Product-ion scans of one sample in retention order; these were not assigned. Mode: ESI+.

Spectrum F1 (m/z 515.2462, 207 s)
m_z: [131.0615,175.0877,132.0657,458.2519,96.0856,229.1406,307.1753,257.1015,224.1016,366.7151,457.2606,315.1595,390.1545,407.9776,234.0268,150.0671,247.0181,306.1432,316.9355,99.0457,187.0678,104.0535,131.0111,281.1310,410.8992,66.9770,209.0963,309.1189,383.0932,414.2715,435.2531,456.1880,479.3197,171.0087,225.1059,260.1235]
rel_int: [100.0,21.8,12.8,9.9,8.4,7.8,7.8,6.1,5.9,5.9,5.9,5.7,5.5,5.5,5.4,5.2,5.2,5.2,5.2,5.1,5.1,5.0,5.0,5.0,5.0,4.9,4.9,4.9,4.9,4.9,4.9,4.9,4.9,4.8,4.8,4.8]

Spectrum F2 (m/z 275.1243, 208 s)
m_z: [273.1682,157.0769,159.0922,132.0688,119.0605,158.0797,133.0760,131.0618,142.9560,145.0750,213.0989,229.1663,171.0910,257.1320,146.0833,161.0737,229.1386,184.0953,196.0929,132.9590,169.0755,261.0922,191.9703,221.1067,159.0565,227.1582,202.1108,147.0986,149.0821,173.9644,241.1299,175.1268,224.0689,229.1018,164.0825,142.9729]
rel_int: [100.0,70.2,35.9,34.1,33.9,26.0,25.9,22.5,17.8,17.1,15.9,15.2,12.9,12.7,12.5,12.0,11.4,11.3,11.1,10.7,9.9,9.9,9.7,9.5,9.1,8.7,8.6,8.4,8.0,7.9,7.9,7.8,7.8,7.8,7.7,7.5]

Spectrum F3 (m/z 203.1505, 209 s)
m_z: [145.0772,146.0834,131.0614,132.0682,133.0744,147.0873,119.0579,159.0910,158.0840,170.0910,104.0518,148.0858,171.0888,157.0722,185.1067,194.0795,190.0862,169.0712,192.0809,174.0568,118.0672,187.0780,139.0728,201.1462,76.0921,134.0793]
rel_int: [100.0,59.0,16.9,9.0,7.5,7.4,6.7,5.8,4.7,4.7,4.3,3.9,3.8,3.3,3.2,3.1,2.5,2.3,2.3,2.2,2.1,2.1,2.1,2.1,2.0,2.0]

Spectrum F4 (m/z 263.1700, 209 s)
m_z: [133.0768,132.0689,131.0603,227.1571,245.1672,145.0767,146.0817,171.0945,184.1009,243.1487,246.1086,169.0762,161.0743,245.0834,159.0917,248.1305,189.1014,157.0727,104.0497,219.0977,158.0842,119.0582,183.0928,185.1079,246.1964,215.1555,235.1055,170.0824,118.0577,248.1000,130.8267,246.1676,197.1044,245.1302,199.1256,247.0902]
rel_int: [100.0,93.3,70.1,65.4,54.6,34.8,15.4,13.5,13.5,12.4,12.4,12.3,11.2,10.9,10.7,10.4,10.0,9.9,9.6,9.6,9.3,9.3,8.9,8.4,7.3,7.0,6.8,6.7,6.6,6.5,6.2,6.2,6.1,6.0,5.9,5.9]

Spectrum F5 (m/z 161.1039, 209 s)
m_z: [132.0688,161.1078,131.0614,145.0760,133.0757,119.0602,104.0504,157.0837,146.0807,133.8994,102.0320,147.0567,124.0545,158.0748,69.9319,116.0461,117.0444,147.0784,92.0499,131.0270,154.9712,118.0491,107.0606,149.9477,85.0387]
rel_int: [100.0,64.0,49.1,45.5,23.4,20.5,10.8,9.6,8.1,7.6,7.4,7.0,6.6,6.1,6.0,6.0,5.9,5.8,5.6,5.5,5.5,5.4,5.3,5.3,4.9]

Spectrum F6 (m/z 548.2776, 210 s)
m_z: [103.0396,147.0658,133.0855,192.1028,191.0897,131.0697,437.2381,163.0987,495.2237,545.2934,344.0938,389.2007,213.9141,148.0857,238.1424,131.0997,200.0831,186.0030,269.1123,406.9898,217.1077,494.0059,104.0453,251.1545,113.0583,531.2786,189.0803,370.1264,471.2603,87.0437,233.0754,235.1224,257.0758,364.1262,402.3975,117.0873]
rel_int: [100.0,18.6,18.5,18.2,17.6,17.0,13.6,12.0,11.4,10.8,9.5,9.3,9.2,8.9,8.9,8.6,8.6,8.4,8.4,8.4,8.3,8.3,8.1,8.1,8.0,8.0,7.8,7.8,7.8,7.7,7.7,7.7,7.7,7.7,7.7,7.5]

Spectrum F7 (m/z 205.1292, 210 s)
m_z: [131.0612,145.0761,104.0487,132.0656,146.0833,203.1556,119.0593,133.0766,170.0841,105.0505,130.0653,142.0646,157.0743,157.0924,181.0752,132.9629]
rel_int: [100.0,18.7,12.9,11.3,7.7,6.5,4.7,4.6,4.5,3.2,2.8,2.6,2.4,2.4,2.3,2.0]

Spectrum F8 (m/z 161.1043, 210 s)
m_z: [132.0680,131.0615,133.0715,145.0758,119.0607,143.0569,147.0880,146.0819,148.0613,159.0625,131.0952,146.1129,99.0792,116.9884,92.0626,134.9621,98.9746,104.9986,92.8865,99.9760,104.0085,81.0824]
rel_int: [100.0,37.3,21.3,20.6,15.8,11.0,8.1,7.2,5.1,4.4,4.2,4.2,4.1,4.1,4.0,3.8,3.6,3.6,3.5,3.4,3.3,3.3]

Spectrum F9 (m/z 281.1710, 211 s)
m_z: [237.1153,225.1146,238.1232,224.1069,175.1245,208.0894,220.0860,226.1170,223.1002,132.0698,221.0943,239.1246,252.1511,222.1024,253.1398,121.0794,209.0881,133.0733,145.0739,279.1556,131.0624,210.1064,194.0807,181.0764,119.0600,182.0779,105.0457,235.1092,198.1003,160.0861,251.1303,147.0494,146.0819,279.1162,134.0776,173.1083]
rel_int: [100.0,72.7,70.8,20.2,15.8,15.5,14.4,14.3,13.9,12.4,12.1,10.7,9.8,9.0,7.7,6.9,6.8,6.1,5.9,5.6,5.4,5.1,4.7,4.4,4.3,3.8,3.7,3.6,3.6,3.5,3.5,3.5,3.4,3.4,3.4,3.3]

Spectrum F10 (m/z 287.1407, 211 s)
m_z: [215.1277,186.0844,197.1060,267.1450,213.1046,173.1057,195.1187,147.0502,133.0799,187.0649,207.0882,249.1166,269.1655,271.1397,147.0881,181.0303,271.1976,184.0959,86.0336,187.0896,227.1613,199.0964,240.2426,157.0763,174.0803,218.1315,101.0226,131.0603,221.1159,246.0846,97.0783,111.0540,139.0633,144.0985,158.0846,159.0450]
rel_int: [100.0,42.0,31.8,28.3,27.6,27.2,27.2,26.9,26.5,26.5,26.5,26.2,26.2,25.1,23.7,23.7,23.7,23.3,23.0,23.0,22.6,20.9,20.9,19.8,19.8,19.8,19.4,19.1,19.1,19.1,18.7,18.7,18.7,18.7,18.7,18.7]

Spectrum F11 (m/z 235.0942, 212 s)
m_z: [194.0724,167.0610,132.0675,185.0742,159.0902,98.9710,131.0607,168.0658,193.0647,199.1227,133.0731,147.0882,142.9539,145.0823,156.0622,181.0797,210.1025,220.0720,183.0775,140.0474,149.0281,208.0888,132.9579,190.7684,202.1078,184.1022,222.1025,173.1005,148.1051,159.0650,187.1274,191.9953,231.1607,151.1162,201.1505,210.0461]
rel_int: [100.0,89.2,26.2,13.9,11.3,10.2,10.0,9.5,8.5,8.4,8.3,7.7,7.3,7.3,6.8,6.7,6.3,6.3,5.5,5.1,5.1,5.1,4.7,4.7,4.7,4.6,4.6,4.6,4.5,4.5,4.5,4.5,4.5,4.4,4.4,4.4]

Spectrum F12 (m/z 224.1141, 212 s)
m_z: [171.0944,146.0750,132.0672,198.0633,209.0968,131.0609,197.1014,183.0965,145.0752,221.0990,167.0736,100.1231,172.0529,181.0726,167.0350,189.1103,172.1051,207.1282,124.9953,165.0339,197.0691,140.9646,150.0694,155.0776,208.9495,119.0905,158.0609,138.0217,210.0983,130.0499,171.0085,194.0719,196.0896,133.0766,163.0155,168.9061]
rel_int: [100.0,89.2,77.7,77.7,74.8,67.6,62.6,58.3,56.1,51.8,47.5,45.3,44.6,43.2,42.4,42.4,41.0,41.0,40.3,40.3,39.6,38.1,37.4,37.4,37.4,36.7,36.7,36.0,36.0,35.3,34.5,34.5,34.5,33.8,33.8,33.1]

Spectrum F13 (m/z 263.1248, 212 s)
m_z: [131.0615,145.0772,104.0491,132.0642,146.0798,133.0769,118.0672,261.1156,235.0954,245.0818,173.1031,243.1231]
rel_int: [100.0,26.6,12.7,10.7,5.2,4.7,3.0,2.8,2.6,2.2,2.1,2.1]

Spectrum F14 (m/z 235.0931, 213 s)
m_z: [194.0720,167.0618,133.0773,175.0887,176.0914,132.0690,149.1098,145.0761,134.0770,159.0968,119.0591,215.1215,233.1291,195.0742,146.0868,131.0607,201.0237,199.0889,132.9623,213.1209,182.0780,193.0755,101.0606,201.1478,129.0481,187.1177,158.0285,108.0723,145.1147,159.0672,187.0677,107.0955,156.1791,200.1281,49.9615,161.1157]
rel_int: [100.0,88.1,73.0,65.5,28.4,26.0,24.6,24.4,22.8,19.3,19.2,18.9,18.0,17.1,15.3,14.1,12.4,11.9,10.9,10.7,10.6,10.1,9.7,9.5,9.1,8.9,8.6,8.5,8.5,8.5,8.5,8.3,8.3,8.3,8.2,8.2]

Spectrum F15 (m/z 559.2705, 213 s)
m_z: [131.0607,132.0639,175.0887,278.1347,199.0971,415.1540,294.0899,95.9569,351.1863,131.0975,524.0574,314.2083,327.0258,309.1285,290.1542,389.1377,105.0515,147.0953,204.0575,212.0800,134.0903,265.9866,291.1306,428.0601,440.9132,502.1985,106.0567,133.0698,234.0844,310.1510,351.0523,414.8380,305.0549,455.1873,103.0434,221.1434]
rel_int: [100.0,14.1,7.7,6.8,6.4,6.2,6.1,5.9,5.8,5.5,5.5,5.4,5.3,5.2,5.1,5.1,5.0,5.0,5.0,5.0,4.9,4.9,4.9,4.9,4.9,4.9,4.8,4.8,4.8,4.8,4.8,4.8,4.7,4.7,4.6,4.6]

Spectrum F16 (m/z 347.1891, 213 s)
m_z: [329.1880,173.1087,201.1035,330.1914,301.1919,219.1149,174.1137,331.1936,202.1078,302.1956,132.0702,185.1102,159.0931,327.1667,173.0726,312.1719,133.0753,311.1746,197.1096,345.1363,181.0824,170.0963,131.0635,345.1824,110.0681,136.0769,283.1808,263.1319,172.1034,271.1602,285.1172,316.1557,119.0589,255.1063,287.1764,175.0825]
rel_int: [100.0,40.8,36.4,24.6,24.0,8.0,7.8,7.3,6.2,5.9,5.7,5.5,5.1,4.9,4.7,4.7,4.6,4.6,4.3,3.9,3.9,3.8,3.7,3.5,3.4,3.3,3.3,3.2,3.1,3.1,3.0,3.0,2.9,2.9,2.8,2.8]

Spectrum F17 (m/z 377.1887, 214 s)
m_z: [219.1152,209.1083,145.0767,201.1023,341.1771,247.0987,210.1145,235.0988,173.1098,183.0918,220.1189,261.1146,171.0936,146.0782,202.1057,275.1354,262.1214,227.1199,231.1132,263.1329,375.2042,158.0857,211.1217,159.0929,248.1008,342.1777,233.1109,361.1985,170.0845,228.1330,132.0685,231.1353,169.0743,199.1211,133.0789,189.1034]
rel_int: [100.0,94.8,73.7,62.5,37.4,33.4,22.0,21.6,19.1,18.8,17.7,15.3,14.8,14.6,14.2,13.2,13.0,12.3,11.1,11.1,10.3,10.2,10.1,9.9,9.6,8.7,8.6,7.6,7.1,7.0,6.9,6.9,6.6,6.6,6.2,6.2]

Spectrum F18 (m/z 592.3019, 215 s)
m_z: [103.0386,147.0673,191.0966,133.0872,104.0430,529.2934,207.1243,131.0659,235.1169,121.0829,575.2946,163.0971,177.1188,134.0847,279.1475,281.1644,367.1935,103.0738,132.0698,147.0993,445.1704,324.1664,175.0920,119.0703,187.1495,236.1313,237.1584,297.1705,323.1762,530.2830,149.1161,253.1441,455.2119,148.0859,161.0785,226.0648]
rel_int: [100.0,28.2,16.7,14.3,14.0,11.2,11.1,10.6,9.5,8.9,8.2,6.9,6.9,6.6,6.4,6.4,6.3,6.2,5.7,5.5,5.3,5.2,4.9,4.7,4.6,4.6,4.6,4.6,4.6,4.6,4.5,4.5,4.5,4.4,4.3,4.3]

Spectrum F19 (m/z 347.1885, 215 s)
m_z: [329.1852,201.1050,173.1100,330.1887,301.1912,331.1948,159.0944,157.0764,300.1018,133.0732,189.1015,345.1736,173.0686,231.1488,283.1816,302.1008,239.1168,145.0758,147.0954,271.1407,141.0970,265.0356,229.1371,273.0820,311.1787,312.1906,345.2135,293.1770,197.1073,132.9630,172.1012,169.0780,199.1235,202.1095,253.1395,272.1335]
rel_int: [100.0,36.2,30.8,29.6,25.7,20.6,17.2,16.2,15.6,14.9,13.2,13.1,12.7,12.0,11.9,11.8,11.3,10.8,10.7,10.0,9.7,9.6,9.5,9.5,9.5,9.5,9.5,9.4,9.3,9.1,9.1,8.9,8.9,8.9,8.8,8.7]

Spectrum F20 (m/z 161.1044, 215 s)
m_z: [132.0690,161.1080,145.0754,131.0603,138.0692,133.0733,146.0852,119.0626,111.0477,130.0478,137.0564,98.9754,103.0414,123.0598,117.0622,82.9972,120.0583,135.0464,104.9966,139.0740,92.0519,124.0424,94.0652,129.0403,132.1037,108.0660,139.0025]
rel_int: [100.0,62.5,46.9,29.5,25.8,24.7,21.0,12.2,9.3,9.2,9.2,8.9,7.1,6.1,5.9,5.0,5.0,5.0,4.9,4.9,4.7,4.6,4.5,4.4,4.4,4.3,4.3]

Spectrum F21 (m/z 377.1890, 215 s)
m_z: [219.1136,201.1080,209.1110,261.1202,341.1776,247.0982,375.1876,145.0766,183.0881,159.0529,169.0743,235.0992,236.0998,245.1319,220.1173,236.1284,157.0810,233.0860,146.0828,357.1779,199.1267,171.0931,210.1159,197.1005,213.1004,248.1122,184.1016,223.1293,315.1646,135.0593,314.9281,263.1406,107.0874,173.1057,289.1375,260.0946]
rel_int: [100.0,56.2,39.5,35.6,30.1,29.3,28.7,26.8,24.7,22.4,22.4,21.1,19.3,19.2,19.0,19.0,18.4,18.4,18.2,17.6,17.4,16.1,16.1,15.1,15.1,14.9,14.4,14.4,13.4,13.0,13.0,12.8,12.6,12.3,12.3,12.1]

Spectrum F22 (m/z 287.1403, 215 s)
m_z: [215.1266,119.0619,271.1785,271.1471,253.1329,183.0941,121.0786,159.0900,195.0967,269.1628,132.0690,235.1249,171.0943,207.0782,157.0787,182.0899,185.0759,197.1072,209.1072,146.0871,213.1385,216.9498,228.1247,240.1135,196.1120,225.1069,272.1864,199.1295,213.1090,227.1214,209.1127,188.0959,151.0431,161.0723,184.0998,108.0712]
rel_int: [100.0,72.8,65.5,63.3,57.4,44.8,43.3,42.0,38.6,38.3,36.7,35.7,35.4,33.2,32.6,32.3,32.0,30.4,28.9,26.6,25.4,24.8,24.8,22.9,22.6,22.6,22.6,22.3,22.3,22.3,21.3,21.0,20.7,20.1,19.8,19.4]

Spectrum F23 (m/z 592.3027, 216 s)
m_z: [103.0394,147.0725,207.1265,592.2944,133.0877,104.0379,235.1244,131.0685,175.0983,191.0923,264.0349,161.1208,247.1309,539.2614,119.0741,334.1740,363.9482,292.1533,318.1262,121.0912,177.1197,377.1499,363.1293,163.0965,257.9185,213.1472,309.2127,424.3083,277.7471,589.3592,358.0882,427.2545,162.0789,334.0468,502.0073,205.0929]
rel_int: [100.0,35.1,35.1,28.4,27.6,27.1,27.1,25.1,23.2,22.7,21.0,18.0,16.3,16.0,15.7,15.7,15.7,15.5,15.5,15.2,14.9,14.9,14.6,14.1,14.1,13.8,13.8,13.8,13.5,13.5,13.3,13.3,13.0,13.0,13.0,12.7]

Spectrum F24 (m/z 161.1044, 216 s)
m_z: [132.0694,161.1075,131.0604,138.0696,145.0793,119.0607,146.0826,118.0513,123.0422,133.0746,92.0521,143.0603,70.0035,68.0177,109.0992,111.0529,127.0312,104.0526,63.0156,137.0631,97.0333,106.9043,121.0037,139.0049,136.1059,134.0812]
rel_int: [100.0,59.1,53.7,27.6,22.2,17.8,14.1,11.6,10.7,9.4,8.8,7.1,7.0,6.5,6.2,6.2,6.1,6.0,5.7,5.7,5.5,5.5,5.5,5.5,5.4,5.2]

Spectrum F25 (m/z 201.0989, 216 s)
m_z: [183.0910,98.9767,168.0726,185.0792,145.0759,159.0936,157.0796,184.0975,132.0709,146.0873,118.0530,158.0818,153.0784,119.0633,180.0872,123.0792,169.0840,117.0509,123.0973,196.0506,182.0806,136.9842,118.9648,130.0591,174.9684,121.0649,128.0598,137.0401,116.9689,152.0026,159.9115,170.0868,172.1157,99.0734,128.9615,131.0862]
rel_int: [100.0,75.4,41.2,35.5,33.5,30.7,27.9,22.0,21.7,21.7,21.0,17.9,17.4,15.9,15.1,14.6,14.6,14.3,14.1,14.1,13.8,13.0,12.8,12.8,12.8,12.0,12.0,11.8,11.3,11.3,11.3,11.3,11.3,11.0,11.0,11.0]

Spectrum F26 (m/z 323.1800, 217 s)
m_z: [293.1776,238.1241,294.1816,265.1455,223.0997,278.1552,308.1642,237.1153,263.1309,277.1455,250.1205,187.1242,200.1208,236.1039,279.1595,309.1720,239.1274,224.1006,264.1382,235.0989,159.0940,266.1569,132.0659,175.1222,196.0881,295.1830,221.0918,263.1042,107.0602]
rel_int: [100.0,21.8,16.5,12.5,12.1,11.8,10.0,9.2,7.4,6.6,6.5,6.3,5.5,4.7,3.9,3.1,2.9,2.7,2.7,2.6,2.5,2.5,2.4,2.2,2.2,2.2,2.2,2.2,2.0]

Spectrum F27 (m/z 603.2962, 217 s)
m_z: [131.0615,132.0634,175.0831,175.1030,176.0894,147.0709,368.2777,160.0346,519.0209,181.0730,441.9492,131.0337,219.1076,366.1742,103.0373,542.2435,395.1070,401.1458,173.1111,104.0508,145.0762,307.0969,406.0475,157.0874,385.9666,514.1759,546.2935,259.0275,282.0650,341.1086,450.1849,465.5706,240.1841,361.8832,133.0743,318.1223]
rel_int: [100.0,24.5,14.2,13.3,13.2,9.4,9.2,9.1,8.9,8.8,8.6,8.5,8.2,8.2,8.0,8.0,7.9,7.9,7.7,7.6,7.6,7.6,7.6,7.4,7.4,7.4,7.4,7.3,7.1,7.1,7.1,7.1,7.0,7.0,6.8,6.8]

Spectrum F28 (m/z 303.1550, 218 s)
m_z: [185.1097,145.0758,133.0760,131.0591,119.0592,169.0771,171.0914,186.1145,160.1016,301.1833,173.0723,283.1794,146.0778,223.0925,262.1175,144.0594,195.0939,263.1295,161.0701,211.0878,243.1470,170.0842,159.0563,56.9129,265.1041,223.1326,240.0867,192.0449,165.0553,213.1393,245.1233,173.0089,158.1134,270.1277,159.0963,219.9266]
rel_int: [100.0,29.6,26.9,26.1,23.4,22.6,22.6,22.6,19.7,16.3,15.2,14.9,14.1,13.8,13.1,13.0,13.0,12.8,12.6,12.5,12.5,12.3,11.2,11.0,10.7,10.6,10.6,10.4,10.1,9.9,9.9,9.8,9.6,9.6,9.4,9.4]

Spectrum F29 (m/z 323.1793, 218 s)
m_z: [293.1771,294.1816,238.1231,278.1536,308.1660,223.0970,263.1302,265.1462,277.1466,133.0738,250.1275,187.1272,236.1047,239.1315,237.1222,321.1748,145.0750,224.0914,251.1311,249.1138,295.1878,279.1555,305.1189,234.1065,221.0994,225.1106,131.0544,119.0593,309.1653,175.1273,235.1064,252.1349,107.0611,248.1105,169.1052,220.0829]
rel_int: [100.0,19.1,16.6,16.5,14.1,13.9,12.8,12.6,12.1,9.6,9.2,8.5,8.0,7.9,7.5,6.8,6.3,6.3,5.9,5.4,5.1,5.0,4.6,4.5,4.2,3.9,3.7,3.7,3.7,3.6,3.5,3.5,3.4,3.4,3.3,3.3]

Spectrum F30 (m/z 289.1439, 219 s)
m_z: [171.0942,145.0774,209.1101,289.1441,132.0674,159.0916,131.0605,253.1372,133.0763,146.0817,227.1196,119.0621,172.1002,247.1013,287.1435,185.1079,185.9314,197.1055,211.0928,235.1261,161.0735,157.0764,199.1210,271.1468,276.1042,187.0851,215.1153,225.1356,183.0908,147.0907,132.9550,213.0995,225.0992,255.1434,227.9400,248.1001]
rel_int: [100.0,90.7,71.6,48.7,41.9,40.0,36.6,35.4,33.6,28.6,27.4,26.4,23.7,23.7,23.5,22.5,21.9,21.9,21.7,21.7,19.7,19.5,19.3,19.1,18.9,18.1,18.1,18.1,17.3,16.9,16.7,16.3,16.3,16.3,16.1,16.1]

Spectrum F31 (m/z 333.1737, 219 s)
m_z: [287.0954,289.1105,259.0996,264.0774,260.0817,288.0888,237.0850,236.0829,305.1047,261.0845,198.0658,316.0725,290.1145,261.1130,277.1094,244.0885,133.0717,249.0675,317.0744,199.0757,160.0935,272.0938,316.1202,262.1077,201.1386,265.0850,250.1008,157.0753,235.0529,238.0967,187.1268,291.1259,172.0982,260.1405,280.0848,297.2005]
rel_int: [100.0,72.0,71.4,46.1,41.8,41.7,26.4,26.2,25.8,20.6,19.5,18.5,17.5,16.2,14.0,12.2,12.0,11.9,11.8,11.5,10.9,10.2,10.2,10.1,9.7,9.5,8.8,8.7,8.7,8.4,8.3,8.3,8.2,8.0,8.0,8.0]

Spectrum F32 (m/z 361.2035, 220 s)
m_z: [343.2041,229.1358,201.1399,344.2055,247.1457,133.0767,315.2083,132.0683,145.0753,173.1108,202.1400,185.1032,331.1259,215.0586,359.1917,172.0987,228.0960,290.1567,251.1297,159.0944,183.0961,201.1001,175.0867,236.0978,323.1786,191.0863,209.1101,271.1069,261.1088,187.1265,213.1441,181.0751,345.2248,119.0664,299.8743,149.0263]
rel_int: [100.0,56.3,27.3,23.7,21.2,11.4,8.9,8.8,8.4,8.3,8.3,7.4,7.2,7.1,7.0,6.8,6.7,6.7,6.7,6.6,6.6,6.6,6.3,6.2,6.2,6.1,6.1,6.0,5.9,5.8,5.7,5.5,5.3,4.9,4.9,4.8]

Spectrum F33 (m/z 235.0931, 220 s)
m_z: [167.0618,195.0784,221.0900,182.0720,119.0623,114.9475,142.9556,220.0818,194.0764,217.1575,91.0537,185.1118,163.0778,108.0608,141.9722,185.1416,209.1050,118.9951,183.0868,93.0801,107.0584,123.0310,133.0721,133.9636,157.1248,185.0821,193.0576,208.0841,67.9636,168.0708,113.9689,169.0845,117.9561,159.0751,182.9241,181.0758]
rel_int: [100.0,98.4,56.8,52.5,48.6,45.9,42.6,41.5,41.0,38.2,35.0,33.3,32.8,31.7,31.1,31.1,30.6,30.0,30.0,29.5,29.5,29.5,29.5,29.5,29.5,29.5,29.5,29.5,29.0,29.0,28.4,28.4,27.9,27.9,27.9,27.3]

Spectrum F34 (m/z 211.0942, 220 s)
m_z: [209.1104,184.0876,194.0712,185.0878,167.0688,196.0981,168.0638,131.0627,140.0463,145.0736,186.0711,195.0824,167.0657,147.1169,130.9637,78.9601,170.0795,121.0604,131.9552,166.0763,119.0654,181.0544,149.0188,132.9620,169.0811,143.0672,187.0813,169.0379,173.0609,178.8669,196.0774,200.1394,118.0620,140.1535,104.0511,116.9088]
rel_int: [100.0,74.5,48.2,38.2,32.7,31.0,29.8,24.3,23.2,23.2,22.2,22.2,21.5,18.4,17.4,16.5,15.5,14.8,14.8,14.8,14.6,14.6,14.3,14.1,14.1,13.8,13.8,13.6,13.6,13.4,13.4,13.4,13.1,13.1,12.9,12.6]

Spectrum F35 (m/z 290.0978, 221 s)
m_z: [245.0848,273.0787,246.0872,247.0989,274.0809,133.0747,248.1007,275.0839]
rel_int: [100.0,54.4,19.5,14.3,11.7,4.5,2.7,2.2]

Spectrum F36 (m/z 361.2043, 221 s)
m_z: [343.2021,229.1352,215.1164,247.1509,133.0762,224.1043,131.0583,201.1390,359.1895,225.0997,344.2133,215.0819,227.1130,132.0660,197.1098,185.1082,223.0963,191.0993,230.1398,249.1447,98.9745,259.1427,325.1873,145.0784,240.1162,187.0050,286.0498,130.0635,181.0944,315.1146,189.1365,131.0815,228.1291,276.0789,283.1385,313.1577]
rel_int: [100.0,91.8,48.5,40.5,28.4,24.6,22.6,22.4,17.8,17.4,17.4,17.2,16.1,15.0,14.9,14.5,14.5,14.1,13.8,11.7,11.4,11.4,11.4,11.2,11.2,10.8,10.8,10.6,10.6,10.6,10.5,10.3,10.3,10.3,10.3,10.3]

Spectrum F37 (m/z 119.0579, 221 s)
m_z: [119.0607,92.0486,99.0554,116.9776,54.9939,76.0036]
rel_int: [100.0,20.2,11.3,10.2,10.0,9.4]

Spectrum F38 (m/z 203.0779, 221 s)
m_z: [157.0778,158.0850,132.0695,145.0759,146.0832,129.0462,159.0914,131.0617,133.0780,145.0078,185.0661,186.1123,201.1646,142.0550,144.0542,168.0760,170.0970,161.0976,89.9055,118.9690,119.0840,123.0133,143.0568,147.0561,160.0353,201.1058,110.9721,193.0591,126.0178,107.1140,201.1364,101.0645,171.0943,173.1135,194.0505,201.0772]
rel_int: [100.0,93.5,78.8,51.4,50.1,41.6,41.3,29.2,28.6,22.1,19.5,18.6,18.6,18.3,18.0,17.7,17.7,17.1,16.2,15.9,15.9,15.9,15.9,15.9,15.9,15.9,15.6,15.6,15.3,15.0,15.0,14.8,14.8,14.8,14.8,14.4]

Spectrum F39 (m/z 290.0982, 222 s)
m_z: [245.0847,273.0793,247.0987,246.0868,274.0795,133.0757,145.0752,117.0454,159.0937,275.0857,146.0849,157.0778]
rel_int: [100.0,62.1,23.2,18.8,10.7,4.7,4.2,3.4,3.0,2.4,2.1,2.0]

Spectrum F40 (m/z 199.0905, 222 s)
m_z: [98.9734,131.0636,156.0722,159.0953,132.0669,155.0637,183.0559,199.0876,119.0628,169.0715,170.0831,154.0590,157.0775,183.1006,159.0587,151.0478,108.9660,138.9554,102.0525,111.0089,145.0786,157.9859,181.0769,129.0450,147.0445,182.1092,120.9510,140.0547,93.0494,150.9891,151.0160,184.0608,98.8873,122.9428,173.1088,179.0531]
rel_int: [100.0,33.3,33.1,28.9,21.2,19.6,19.0,18.7,17.1,16.8,16.5,16.0,15.7,15.7,15.1,14.9,14.3,14.1,13.5,13.5,13.5,13.5,13.5,13.2,13.2,13.2,13.0,12.7,12.4,12.4,12.4,12.4,12.1,12.1,12.1,12.1]

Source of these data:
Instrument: impact
Preparation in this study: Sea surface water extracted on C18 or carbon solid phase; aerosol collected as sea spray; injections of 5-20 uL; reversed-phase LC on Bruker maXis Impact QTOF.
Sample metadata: material: sea spray aerosol; method: injection 5 uL; extract: aerosol headspace collection
Project: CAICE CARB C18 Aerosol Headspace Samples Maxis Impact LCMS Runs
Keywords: CAICE
